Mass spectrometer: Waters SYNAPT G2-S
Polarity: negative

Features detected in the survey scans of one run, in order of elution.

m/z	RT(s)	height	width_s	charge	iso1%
381.185	446	6.9e2	5	-	-
313.059	446	4.0e2	27	-	-
327.048	446	2.6e2	9	-	-
295.115	446	2.5e2	11	-	-
365.995	446	2.4e2	7	-	-
364.992	447	1.7e3	11	1	20
319.114	447	8.6e2	9	-	-
357.187	447	4.9e2	5	-	-
141.054	447	2.9e2	7	-	-
637.288	447	2.9e2	7	-	-
293.180	448	3.9e2	7	-	-
367.171	448	3.1e2	19	-	-
431.162	448	2.5e2	16	-	-
808.313	448	2.4e2	6	-	-
407.003	449	2.2e3	9	1	18
525.240	449	1.6e3	6	1	27
547.008	449	7.1e2	41	-	-
233.117	449	6.0e2	9	-	-
207.137	449	3.9e2	8	-	-
481.168	449	3.3e2	7	-	-
359.161	449	3.1e2	8	-	-
450.200	449	3.0e2	6	-	-
954.423	449	2.8e2	28	-	-
267.027	449	2.7e2	29	-	-
1037.516	450	8.1e2	4	-	-
400.990	450	6.8e2	9	-	-
500.213	450	3.2e2	18	-	-
207.068	452	2.3e3	10	1	14
284.030	452	2.2e3	10	-	-
290.140	452	1.3e3	9	1	13
349.035	452	1.2e3	7	1	21
277.142	452	7.2e2	9	-	-
403.172	452	4.9e2	5	-	-
350.166	452	4.5e2	16	-	-
183.102	453	1.9e3	8	-	-
311.220	453	1.5e3	6	-	-
405.188	453	2.8e2	7	-	-
400.083	453	2.7e2	5	-	-
334.006	453	2.5e2	7	-	-
329.103	454	1.8e3	8	1	17
277.106	454	5.8e2	4	-	-
352.181	454	5.3e2	5	-	-
353.102	454	4.9e2	9	-	-
588.205	454	3.4e2	25	-	-
624.314	455	4.4e2	6	1	35
335.183	455	3.8e2	5	-	-
241.143	455	2.7e2	4	-	-
349.162	456	2.0e3	14	-	-
314.103	456	4.0e2	8	-	-
392.987	456	2.5e2	8	-	-
383.203	456	2.4e2	12	-	-
193.089	457	8.3e2	10	-	-
313.108	457	6.2e2	8	-	-
315.250	457	5.1e2	4	-	-
411.978	457	2.7e2	8	-	-
358.129	458	6.6e2	9	-	-
199.995	458	6.0e2	37	-	-
309.168	458	5.7e2	9	-	-
270.048	458	4.4e2	11	-	-
359.059	459	1.6e3	8	1	26
309.099	459	1.3e3	12	1	16
174.955	459	6.1e2	14	-	-
361.162	459	5.0e2	14	-	-
343.047	459	3.1e2	8	-	-
309.204	459	2.8e2	22	-	-
548.012	459	2.4e2	28	-	-
365.193	460	7.8e2	14	-	-
311.147	460	5.7e2	5	-	-
953.423	460	4.8e2	45	-	-
371.200	460	2.7e2	12	-	-
486.085	460	2.5e2	9	-	-
527.027	461	6.1e2	19	-	-
499.170	461	4.4e2	15	-	-
535.247	463	1.9e3	5	-	-
809.382	464	3.6e2	18	-	-
351.051	465	1.7e3	9	-	-
376.994	465	5.4e2	8	-	-
342.134	466	6.7e2	10	-	-
514.071	466	2.4e2	7	-	-
313.235	467	2.7e3	4	-	-
351.177	467	2.3e3	8	-	-
359.204	467	1.1e3	6	-	-
417.186	467	4.6e2	6	-	-
810.393	467	3.3e2	19	-	-
273.025	467	2.6e2	6	-	-
293.137	468	2.9e3	12	1	17
275.093	468	7.5e2	13	-	-
253.105	468	4.6e2	6	-	-
445.218	468	3.4e2	6	-	-
529.059	468	2.7e2	17	-	-
229.051	469	2.7e2	11	-	-
499.714	470	2.8e2	57	-	-
323.020	471	4.7e2	8	-	-
267.027	471	2.8e2	10	-	-
809.376	471	2.8e2	9	-	-
270.046	471	2.6e2	6	-	-
313.235	472	1.3e3	4	-	-
239.033	472	3.1e2	7	-	-
211.038	472	2.4e2	8	-	-
268.035	474	1.6e3	9	-	-
379.008	474	1.3e3	8	1	17
311.220	475	1.1e3	7	-	-
385.074	475	7.9e2	7	1	19
236.095	475	4.1e2	7	-	-
355.118	476	1.1e3	7	-	-
445.217	476	6.4e2	5	-	-
377.155	476	4.0e2	13	-	-
398.121	476	3.3e2	10	-	-
542.027	476	3.2e2	23	-	-
351.014	477	5.1e2	11	-	-
296.093	477	4.0e2	13	-	-
777.355	477	3.5e2	27	-	-
361.162	477	2.5e2	8	-	-
335.183	478	1.4e3	5	-	-
303.122	478	8.2e2	8	-	-
361.074	479	2.8e3	7	1	26
259.062	479	5.6e2	10	-	-
178.983	479	2.8e2	16	-	-
303.124	480	8.8e2	13	-	-
328.155	480	5.4e2	8	1	29
271.059	480	2.9e2	8	-	-
631.375	481	8.8e2	8	-	-
305.138	481	7.2e2	9	-	-
563.310	481	4.7e2	4	-	-
350.031	481	2.3e2	10	-	-
305.141	482	7.2e2	8	-	-
313.236	482	5.9e2	7	-	-
377.191	482	5.0e2	23	-	-
445.217	483	1.3e3	4	-	-
275.056	483	6.1e2	10	-	-
602.182	485	2.4e2	12	-	-
293.209	486	2.1e3	5	1	13
237.112	486	1.4e3	14	1	25
185.117	486	4.7e2	6	-	-
343.246	486	4.4e2	4	-	-
794.402	486	3.3e2	20	-	-
361.196	486	3.2e2	4	-	-
791.362	486	3.2e2	10	-	-
541.022	487	8.9e2	61	-	-
367.207	487	4.8e2	12	-	-
315.251	489	2.1e3	8	-	-
538.308	489	1.7e3	3	-	-
377.157	489	7.4e2	6	-	-
309.204	489	5.0e2	5	-	-
638.319	490	9.6e2	4	-	-
355.245	490	7.6e2	3	-	-
547.010	490	5.8e2	14	-	-
209.084	491	2.0e3	12	1	17
443.200	491	4.8e2	4	-	-
367.211	491	4.6e2	7	-	-
499.173	491	3.6e2	14	-	-
337.039	491	2.8e2	13	-	-
476.273	492	2.8e3	3	-	-
394.165	492	2.8e2	6	-	-
351.178	493	1.2e3	8	1	24
702.266	493	8.9e2	11	1	44
393.185	493	3.3e2	10	1	39
333.167	494	1.1e3	15	1	27
199.995	494	6.2e2	11	-	-
809.381	494	3.5e2	10	-	-
347.148	494	2.8e2	6	-	-
265.107	494	2.5e2	9	-	-
291.195	494	2.4e2	10	-	-
524.272	496	2.3e3	6	-	-
612.321	496	1.8e3	7	-	-
793.388	496	1.4e3	26	-	-
365.193	496	7.2e2	8	1	28
393.190	496	2.6e2	15	-	-
387.090	497	2.1e3	9	1	17
390.138	497	5.9e2	10	-	-
513.066	497	4.6e2	19	-	-
304.157	497	3.4e2	14	-	-
181.086	497	3.1e2	8	-	-
459.232	498	7.5e2	6	-	-
500.274	498	7.4e2	4	-	-
307.153	499	1.8e3	8	1	20
279.230	499	1.6e3	4	1	15
588.326	499	9.3e2	7	-	-
391.173	499	7.8e2	10	-	-
367.206	499	3.5e2	5	-	-
225.076	499	2.9e2	10	-	-
249.112	500	1.6e3	6	1	16
864.476	500	1.6e3	3	-	-
702.271	500	9.0e2	14	-	-
554.293	500	5.3e2	3	-	-
112.985	500	4.4e2	4	-	-
412.136	501	1.9e3	13	1	24
271.226	501	5.9e2	6	-	-
464.099	501	3.0e2	13	-	-
444.074	502	1.3e3	12	1	38
794.391	502	6.3e2	32	-	-
314.049	502	2.4e2	8	-	-
204.979	502	2.4e2	12	-	-
498.283	503	1.0e3	13	1	32
689.305	503	7.4e2	7	1	39
428.107	503	2.8e2	7	-	-
134.895	503	2.8e2	7	-	-
442.114	503	2.6e2	6	-	-
711.289	504	4.8e2	6	1	52
269.211	504	4.1e2	20	-	-
484.066	504	2.8e2	10	-	-
328.154	504	2.4e2	8	-	-
614.325	505	4.8e2	4	-	-
541.328	508	2.2e3	3	-	-
480.304	508	2.1e3	3	-	-
791.376	508	6.2e2	12	-	-
367.208	509	5.1e2	13	-	-
216.852	509	2.6e2	27	-	-
293.210	510	1.6e3	4	-	-
363.178	510	1.6e3	19	-	-
365.193	510	5.8e2	11	-	-
445.077	510	3.2e2	10	-	-
595.280	511	2.3e3	27	1	33
670.396	511	1.5e3	3	-	-
542.026	511	3.4e2	8	-	-
809.378	511	2.4e2	5	-	-
793.389	512	1.5e3	54	-	-
279.122	512	3.2e2	10	-	-
374.167	512	2.8e2	6	-	-
297.242	513	1.2e3	5	1	21
271.226	513	7.0e2	4	-	-
371.239	514	5.9e2	7	-	-
315.252	514	3.9e2	6	-	-
815.369	514	2.9e2	10	-	-
373.162	515	1.1e3	15	-	-
263.127	515	8.8e2	10	-	-
530.297	515	5.3e2	5	-	-
401.206	515	2.5e2	12	-	-
566.339	516	1.2e3	5	-	-
112.985	516	6.8e2	5	-	-
795.399	516	2.4e2	12	-	-
342.135	519	8.4e2	15	-	-
527.026	519	2.6e2	21	-	-
725.386	520	7.1e2	3	-	-
794.395	520	5.4e2	20	-	-
295.223	520	5.2e2	6	-	-
791.369	521	6.0e2	20	1	46
343.225	522	5.0e2	6	-	-
447.129	522	2.4e2	18	-	-
506.318	523	4.7e3	4	1	28
634.326	523	9.0e2	3	-	-
638.267	523	6.1e2	3	-	-
281.245	523	3.9e2	4	-	-
251.127	524	2.1e3	16	1	19
357.138	525	2.8e2	17	-	-
295.225	526	2.3e3	6	-	-
563.001	526	2.7e2	21	-	-
493.031	526	2.6e2	22	-	-
331.065	527	4.0e2	11	-	-
194.905	529	2.8e2	9	-	-
299.256	530	2.4e3	6	-	-
301.153	530	2.9e2	9	-	-
299.092	531	1.6e3	4	-	-
552.358	533	2.5e3	3	-	-
492.339	533	1.3e3	3	-	-
297.240	535	8.2e2	5	1	14
367.242	535	4.6e2	9	-	-
794.388	536	6.2e2	19	-	-
777.360	536	2.7e2	22	-	-
269.209	536	2.5e2	5	-	-
572.283	537	3.7e2	17	-	-
433.230	540	1.4e3	8	1	26
628.371	540	2.9e2	6	-	-
610.363	541	2.9e3	6	1	31
550.344	541	4.7e2	6	-	-
345.168	541	4.1e2	17	1	36
325.106	541	3.7e2	7	-	-
301.154	543	5.7e2	21	-	-
792.378	543	4.6e2	11	-	-
118.924	543	2.5e2	28	-	-
333.004	544	3.9e2	7	-	-
568.353	545	1.9e3	3	-	-
293.177	546	3.7e2	15	-	-
295.224	546	2.7e2	9	-	-
351.123	547	1.4e3	3	-	-
297.240	547	1.3e3	5	-	-
269.209	547	5.3e2	5	-	-
397.163	547	4.8e2	5	-	-
795.388	547	2.4e2	14	-	-
363.179	548	2.4e2	6	-	-
347.182	549	3.0e3	11	1	23
571.280	549	1.1e3	44	-	-
361.197	551	2.4e3	5	-	-
453.195	552	5.4e2	11	-	-
271.225	552	5.1e2	6	-	-
283.261	553	6.2e2	7	-	-
112.985	553	3.4e2	6	-	-
415.244	554	1.1e3	6	-	-
140.938	555	3.3e2	12	-	-
359.182	556	3.6e2	14	-	-
200.984	556	2.8e2	19	-	-
339.123	557	9.7e2	4	-	-
793.389	557	5.4e2	14	-	-
361.198	564	4.5e3	11	1	23
271.225	564	3.1e3	3	1	21
299.256	565	9.2e2	7	1	20
467.212	565	4.6e2	11	-	-
554.375	566	4.5e2	7	-	-
189.038	566	3.8e2	13	-	-
562.993	567	3.5e2	5	-	-
333.001	567	3.2e2	25	-	-
253.215	568	1.6e3	3	-	-
351.143	568	8.0e2	3	-	-
297.243	568	3.8e2	3	-	-
595.286	570	2.4e2	19	-	-
409.231	571	2.8e2	12	-	-
321.041	573	2.6e2	24	-	-
117.928	574	4.8e2	50	-	-
377.159	575	4.0e3	5	-	-
351.214	575	2.7e3	5	1	24
134.894	575	2.0e3	4	-	-
330.172	575	6.7e2	11	-	-
401.154	575	5.4e2	5	-	-
251.128	575	3.8e2	6	-	-
112.985	575	3.5e2	13	-	-
194.905	575	3.5e2	30	-	-
689.318	575	3.4e2	4	-	-
135.894	575	3.3e2	15	-	-
218.994	575	2.5e2	17	-	-
547.009	576	6.8e2	51	-	-
200.988	576	3.2e2	12	-	-
265.145	576	3.0e2	38	-	-
221.082	576	2.5e2	12	-	-
238.835	576	2.4e2	19	-	-
269.043	577	4.4e2	56	-	-
563.005	577	2.5e2	27	-	-
280.972	577	2.4e2	10	-	-
205.968	578	3.2e2	6	-	-
135.971	578	2.4e2	5	-	-
383.189	579	3.2e2	13	-	-
302.161	579	2.7e2	6	-	-
422.978	579	2.4e2	16	-	-
289.144	580	2.9e2	14	-	-
414.269	581	4.8e2	6	-	-
439.180	581	3.3e2	8	-	-
369.171	582	3.0e2	9	-	-
367.154	584	2.2e3	8	1	33
265.108	584	5.2e2	6	-	-
562.982	584	3.7e2	30	-	-
299.257	584	3.7e2	7	-	-
533.225	584	3.5e2	15	-	-
327.124	584	3.3e2	10	-	-
498.923	585	2.8e2	9	-	-
217.852	585	2.7e2	6	-	-
261.041	585	2.4e2	25	-	-
571.281	586	6.6e2	47	-	-
548.012	586	2.5e2	35	-	-
369.141	589	6.4e2	39	-	-
379.151	589	3.4e2	12	-	-
238.832	589	2.4e2	5	-	-
265.106	590	1.2e3	9	-	-
383.185	590	7.0e2	12	-	-
431.188	590	4.3e2	9	-	-
401.078	591	3.0e2	24	-	-
526.030	592	6.9e2	45	-	-
114.934	592	2.3e2	15	-	-
384.186	593	2.4e2	23	-	-
153.018	595	4.9e2	37	-	-
541.022	596	6.6e2	35	-	-
183.947	596	2.8e2	8	-	-
353.160	597	2.4e3	4	-	-
323.216	597	7.0e2	7	-	-
199.997	597	4.8e2	14	-	-
365.233	597	3.1e2	6	-	-
339.160	597	2.8e2	6	-	-
289.141	597	2.7e2	16	-	-
563.004	597	2.6e2	5	-	-
311.165	597	2.5e2	10	-	-
365.228	598	5.0e2	8	-	-
452.194	598	4.7e2	5	-	-
299.255	598	3.9e2	4	-	-
435.197	598	2.4e2	6	-	-
116.928	599	3.3e3	88	-	-
377.268	599	3.5e2	36	-	-
562.977	599	3.3e2	25	1	23
118.925	599	3.1e2	7	-	-
379.174	600	2.2e3	4	1	33
451.195	600	2.0e3	13	1	13
349.232	600	1.9e3	4	1	20
397.164	600	3.1e2	6	-	-
473.176	601	3.8e2	11	-	-
437.218	601	3.7e2	15	-	-
489.151	601	2.6e2	8	-	-
204.980	602	2.7e2	22	-	-
527.032	603	3.3e2	36	-	-
407.183	604	6.9e2	8	-	-
379.156	604	2.4e2	10	-	-
563.002	606	3.9e2	5	-	-
279.120	607	6.5e2	9	-	-
121.029	607	3.0e2	30	-	-
269.040	608	3.8e2	7	-	-
222.841	608	2.4e2	10	-	-
216.852	609	8.6e2	59	-	-
285.115	609	4.9e2	9	-	-
369.170	610	2.2e3	5	-	-
136.891	610	5.1e2	43	-	-
200.857	611	7.8e2	32	-	-
205.964	611	7.8e2	35	-	-
529.059	612	3.6e2	21	-	-
862.578	612	3.2e2	15	-	-
